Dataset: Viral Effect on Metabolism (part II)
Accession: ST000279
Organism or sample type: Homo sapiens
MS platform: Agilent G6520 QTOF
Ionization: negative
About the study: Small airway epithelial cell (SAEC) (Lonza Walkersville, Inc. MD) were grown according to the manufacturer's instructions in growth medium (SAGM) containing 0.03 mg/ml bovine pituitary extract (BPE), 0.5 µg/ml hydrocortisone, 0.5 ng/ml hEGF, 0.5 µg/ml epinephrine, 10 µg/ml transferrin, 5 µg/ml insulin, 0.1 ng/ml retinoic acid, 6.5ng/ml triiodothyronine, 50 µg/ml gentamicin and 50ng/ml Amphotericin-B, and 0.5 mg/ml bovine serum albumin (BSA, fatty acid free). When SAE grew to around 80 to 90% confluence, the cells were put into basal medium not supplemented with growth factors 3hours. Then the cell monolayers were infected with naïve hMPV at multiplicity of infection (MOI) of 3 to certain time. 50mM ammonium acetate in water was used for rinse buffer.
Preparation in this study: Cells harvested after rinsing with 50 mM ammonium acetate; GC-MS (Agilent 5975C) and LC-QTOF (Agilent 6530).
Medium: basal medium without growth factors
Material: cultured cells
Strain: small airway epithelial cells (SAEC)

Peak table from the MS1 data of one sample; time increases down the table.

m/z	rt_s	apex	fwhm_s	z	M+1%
635.367	606	1.4e3	9	-	-
444.251	606	1.4e3	15	-	-
500.265	606	1.3e3	37	-	-
287.223	607	1.6e3	12	-	-
415.263	607	1.4e3	10	-	-
430.974	607	1.3e3	38	-	-
419.246	608	1.3e3	9	-	-
383.125	608	1.3e3	8	-	-
516.275	609	1.3e3	40	-	-
244.988	609	1.3e3	20	-	-
590.354	609	1.3e3	7	-	-
496.272	609	1.2e3	25	-	-
295.175	610	1.3e3	7	-	-
623.367	611	1.5e3	88	-	-
372.116	611	1.4e3	10	-	-
254.022	611	1.2e3	5	-	-
312.989	612	1.4e3	92	-	-
490.286	612	1.3e3	24	-	-
502.251	613	2.1e3	27	-	-
647.364	613	1.3e3	71	-	-
474.267	614	1.8e3	43	-	-
408.278	614	1.7e3	39	-	-
463.291	615	2.3e3	15	-	-
446.268	615	1.9e3	64	-	-
462.279	615	1.7e3	44	-	-
275.053	615	1.5e3	10	-	-
499.276	615	1.4e3	22	-	-
327.018	616	1.7e3	33	-	-
625.391	616	1.7e3	35	-	-
420.248	616	1.4e3	14	-	-
531.283	616	1.2e3	10	-	-
269.245	617	1.7e3	52	-	-
476.310	617	1.6e3	14	-	-
460.292	617	1.5e3	8	-	-
603.345	617	1.2e3	52	-	-
503.276	618	1.4e3	23	-	-
530.286	618	1.4e3	17	-	-
543.290	619	1.4e3	26	-	-
431.183	620	1.3e3	7	-	-
419.242	620	1.3e3	7	-	-
